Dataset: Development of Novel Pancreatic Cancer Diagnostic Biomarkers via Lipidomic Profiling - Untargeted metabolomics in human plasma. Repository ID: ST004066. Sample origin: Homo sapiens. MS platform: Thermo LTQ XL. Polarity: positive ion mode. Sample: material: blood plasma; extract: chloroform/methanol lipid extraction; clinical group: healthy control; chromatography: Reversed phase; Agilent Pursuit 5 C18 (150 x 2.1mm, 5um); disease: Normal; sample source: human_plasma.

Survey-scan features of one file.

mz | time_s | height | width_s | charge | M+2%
468.306 | 210 | 1.5e6 | 4 | - | -
542.321 | 210 | 1.3e6 | 5 | - | -
104.114 | 213 | 1.0e6 | 48 | - | -
285.241 | 213 | 7.7e5 | 5 | - | -
304.247 | 213 | 7.5e5 | 4 | - | -
494.322 | 217 | 3.9e6 | 5 | 1 | -
516.304 | 217 | 9.1e5 | 4 | - | -
228.231 | 222 | 6.7e5 | 3 | - | -
568.337 | 224 | 2.0e6 | 4 | 1 | -
544.337 | 225 | 3.4e6 | 5 | 1 | -
316.319 | 225 | 1.4e6 | 13 | - | -
520.337 | 228 | 1.3e7 | 6 | 1 | -
542.319 | 229 | 1.4e6 | 6 | - | -
288.267 | 234 | 1.1e6 | 5 | - | -
205.085 | 234 | 5.3e5 | 8 | - | -
281.171 | 235 | 5.8e5 | 6 | - | -
214.252 | 235 | 1.2e6 | 9 | - | -
289.272 | 235 | 8.8e5 | 8 | - | -
306.299 | 235 | 5.9e5 | 3 | - | -
518.319 | 237 | 2.1e6 | 12 | - | -
546.353 | 237 | 7.3e5 | 3 | - | -
280.262 | 239 | 3.5e5 | 2 | - | -
496.337 | 239 | 3.7e7 | 7 | 1 | 4
270.277 | 242 | 5.3e5 | 2 | - | -
522.353 | 245 | 1.3e7 | 5 | 1 | -
242.247 | 245 | 6.2e5 | 2 | - | -
230.247 | 246 | 6.1e6 | 22 | 1 | -
544.335 | 246 | 1.5e6 | 4 | - | -
318.314 | 248 | 1.9e6 | 9 | - | -
205.085 | 248 | 6.3e5 | 3 | - | -
480.343 | 251 | 2.5e6 | 4 | - | -
316.319 | 251 | 2.4e6 | 8 | - | -
256.262 | 251 | 8.7e6 | 3 | 1 | -
365.301 | 252 | 1.7e6 | 13 | - | -
325.309 | 253 | 5.2e6 | 15 | 1 | -
343.319 | 253 | 3.1e6 | 15 | - | -
510.353 | 253 | 1.7e6 | 5 | - | -
281.171 | 254 | 7.5e5 | 9 | - | -
283.262 | 254 | 7.4e5 | 2 | - | -
301.140 | 255 | 1.4e6 | 18 | - | -
482.358 | 256 | 3.5e6 | 4 | - | -
279.158 | 256 | 3.6e6 | 19 | - | -
282.278 | 257 | 7.1e6 | 4 | 1 | -
228.231 | 258 | 1.7e7 | 4 | 1 | -
270.278 | 258 | 3.1e6 | 4 | - | -
269.225 | 258 | 2.8e6 | 5 | - | -
303.288 | 259 | 1.0e6 | 2 | - | -
346.272 | 259 | 1.2e6 | 3 | - | -
508.374 | 261 | 1.1e6 | 3 | - | -
341.267 | 261 | 8.6e5 | 2 | - | -
284.293 | 263 | 2.1e6 | 3 | - | -
374.325 | 263 | 8.6e5 | 2 | - | -
281.171 | 263 | 8.5e5 | 3 | - | -
135.101 | 263 | 7.2e5 | 9 | - | -
546.351 | 264 | 2.5e6 | 6 | 1 | -
524.368 | 265 | 1.5e7 | 7 | 1 | 5
298.309 | 269 | 1.2e7 | 4 | 1 | -
242.247 | 272 | 6.4e6 | 4 | 1 | -
270.278 | 273 | 2.0e7 | 4 | 1 | -
292.260 | 273 | 1.3e6 | 2 | - | -
324.325 | 274 | 1.2e6 | 3 | - | -
279.158 | 275 | 3.8e6 | 40 | - | -
301.140 | 275 | 1.2e6 | 10 | - | -
312.324 | 275 | 8.1e5 | 2 | - | -
306.275 | 278 | 2.6e6 | 2 | - | -
413.264 | 278 | 7.1e6 | 7 | 1 | -
284.293 | 278 | 5.8e6 | 4 | 1 | -
167.033 | 280 | 1.1e6 | 3 | - | -
391.283 | 280 | 2.8e7 | 5 | 1 | -
149.023 | 280 | 3.0e6 | 5 | - | -
473.316 | 281 | 2.1e6 | 4 | - | -
310.309 | 282 | 6.5e6 | 4 | 1 | -
424.340 | 282 | 1.1e6 | 11 | - | -
371.314 | 283 | 4.7e6 | 5 | 1 | -
332.291 | 283 | 2.2e6 | 3 | - | -
393.296 | 284 | 1.8e6 | 4 | - | -
381.296 | 284 | 1.1e6 | 4 | - | -
312.325 | 285 | 3.8e6 | 4 | - | -
256.262 | 286 | 5.8e7 | 5 | 1 | 1
298.309 | 286 | 3.1e6 | 4 | - | -
284.294 | 288 | 9.0e5 | 2 | - | -
205.085 | 288 | 6.8e5 | 19 | - | -
281.171 | 288 | 6.4e5 | 6 | - | -
325.309 | 289 | 6.9e5 | 13 | - | -
230.247 | 289 | 6.3e5 | 3 | - | -
336.325 | 290 | 2.5e6 | 4 | - | -
244.262 | 290 | 7.9e5 | 5 | - | -
311.304 | 290 | 9.2e5 | 2 | - | -
199.168 | 290 | 6.4e5 | 8 | - | -
219.173 | 291 | 5.9e5 | 4 | - | -
260.192 | 294 | 4.0e5 | 6 | - | -
271.281 | 295 | 6.1e5 | 2 | - | -
326.340 | 297 | 1.1e7 | 4 | 1 | -
270.278 | 302 | 6.2e6 | 5 | 1 | -
320.291 | 302 | 1.8e6 | 3 | - | -
298.309 | 302 | 2.6e7 | 4 | 1 | -
282.278 | 302 | 1.3e6 | 8 | - | -
352.356 | 303 | 1.5e6 | 4 | - | -
301.139 | 303 | 1.1e6 | 9 | - | -
281.171 | 303 | 6.8e5 | 8 | - | -
419.313 | 303 | 6.2e5 | 5 | - | -
244.262 | 303 | 5.8e5 | 5 | - | -
312.325 | 303 | 1.7e6 | 4 | - | -
340.356 | 303 | 8.2e5 | 3 | - | -
135.101 | 304 | 5.0e5 | 3 | - | -
360.322 | 309 | 6.6e6 | 6 | 1 | -
338.340 | 310 | 3.2e7 | 5 | 1 | -
435.358 | 310 | 2.1e7 | 5 | 1 | -
457.339 | 310 | 2.6e6 | 6 | - | -
323.233 | 310 | 2.0e6 | 5 | - | -
98.984 | 310 | 1.4e6 | 4 | - | -
675.673 | 310 | 1.3e6 | 3 | - | -
340.355 | 314 | 5.4e6 | 4 | 1 | -
362.337 | 315 | 1.5e6 | 3 | - | -
407.384 | 315 | 2.8e6 | 10 | - | -
284.293 | 316 | 3.8e7 | 6 | 1 | -
366.321 | 316 | 1.4e6 | 4 | - | -
149.022 | 316 | 7.0e5 | 27 | - | -
298.309 | 321 | 1.5e6 | 6 | - | -
391.282 | 321 | 7.4e5 | 27 | - | -
205.085 | 321 | 7.2e5 | 27 | - | -
354.371 | 321 | 7.1e5 | 3 | - | -
280.161 | 321 | 5.9e5 | 26 | - | -
340.320 | 322 | 9.4e5 | 7 | - | -
372.291 | 324 | 6.6e5 | 10 | - | -
260.192 | 324 | 4.5e5 | 13 | - | -
281.171 | 325 | 8.1e5 | 31 | - | -
325.308 | 325 | 3.8e5 | 6 | - | -
157.083 | 327 | 3.6e5 | 5 | - | -
308.293 | 331 | 2.2e6 | 4 | 1 | -
298.309 | 332 | 7.9e5 | 4 | - | -
400.340 | 333 | 7.3e5 | 17 | - | -
209.051 | 333 | 5.0e5 | 30 | - | -
301.140 | 333 | 1.3e6 | 31 | - | -
429.370 | 335 | 1.9e6 | 5 | 1 | -
586.436 | 336 | 7.2e5 | 3 | - | -
396.418 | 337 | 5.7e5 | 4 | - | -
340.356 | 339 | 1.0e6 | 4 | - | -
366.371 | 340 | 6.4e5 | 3 | - | -
242.283 | 340 | 6.1e6 | 17 | 1 | -
195.035 | 340 | 3.5e5 | 8 | - | -
675.541 | 343 | 1.6e6 | 5 | 1 | -
104.114 | 347 | 3.4e5 | 35 | - | -
701.556 | 350 | 1.6e6 | 7 | 1 | -
312.325 | 350 | 3.4e5 | 4 | - | -
442.352 | 352 | 1.8e6 | 5 | 1 | -
195.035 | 353 | 3.0e5 | 16 | - | -
258.278 | 355 | 2.2e7 | 19 | 1 | -
205.085 | 355 | 3.2e5 | 10 | - | -
426.356 | 356 | 4.6e5 | 14 | - | -
689.556 | 360 | 4.5e5 | 4 | - | -
199.168 | 362 | 2.0e5 | 13 | - | -
756.550 | 363 | 3.2e5 | 3 | - | -
185.092 | 363 | 2.8e5 | 20 | - | -
780.550 | 368 | 7.6e5 | 7 | 1 | -
83.046 | 371 | 1.9e5 | 6 | - | -
782.566 | 372 | 3.3e5 | 6 | - | -
494.563 | 372 | 2.4e5 | 6 | - | -
663.450 | 376 | 5.0e5 | 6 | 1 | -
703.571 | 376 | 2.8e6 | 6 | 1 | 10
259.270 | 377 | 3.6e5 | 10 | - | -
806.565 | 382 | 7.6e5 | 7 | 1 | 14
260.192 | 382 | 8.8e4 | 3 | - | -
494.563 | 384 | 1.1e5 | 8 | - | -
185.092 | 384 | 1.0e5 | 10 | - | -
729.587 | 385 | 1.2e5 | 4 | - | -
732.550 | 385 | 1.0e5 | 3 | - | -
379.352 | 388 | 1.2e6 | 7 | 1 | -
782.567 | 388 | 1.1e6 | 6 | 1 | 12
758.566 | 396 | 1.4e6 | 9 | 1 | -
195.035 | 402 | 1.5e5 | 12 | - | -
185.092 | 403 | 2.8e5 | 12 | - | -
83.046 | 403 | 2.6e5 | 14 | - | -
143.045 | 403 | 2.2e5 | 10 | - | -
258.278 | 403 | 2.1e6 | 14 | 1 | -
272.293 | 403 | 1.6e5 | 9 | - | -
808.581 | 405 | 2.0e5 | 9 | - | -
429.370 | 405 | 1.5e5 | 3 | - | -
209.050 | 409 | 2.1e5 | 13 | - | -
260.192 | 409 | 1.3e5 | 3 | - | -
452.480 | 412 | 3.4e5 | 3 | - | -
281.171 | 412 | 2.5e5 | 12 | - | -
279.157 | 412 | 6.2e5 | 12 | - | -
301.139 | 412 | 3.7e5 | 12 | - | -
784.581 | 413 | 1.4e6 | 5 | 1 | -
792.586 | 413 | 3.7e5 | 4 | - | -
810.597 | 413 | 3.4e5 | 4 | - | -
818.601 | 413 | 2.6e5 | 2 | - | -
742.570 | 414 | 1.2e6 | 6 | 1 | -
369.349 | 415 | 4.0e6 | 6 | 1 | -
768.587 | 417 | 2.1e6 | 4 | 1 | -
772.580 | 417 | 6.2e5 | 4 | 1 | -
115.243 | 417 | 2.8e5 | 5 | - | -
794.601 | 418 | 6.3e5 | 4 | - | -
731.602 | 418 | 4.2e5 | 7 | - | -
281.170 | 418 | 2.7e5 | 6 | - | -
834.597 | 420 | 2.9e5 | 7 | - | -
734.565 | 422 | 1.3e5 | 4 | - | -
760.582 | 427 | 1.1e6 | 8 | 1 | 12
810.596 | 434 | 7.4e5 | 7 | 1 | 14
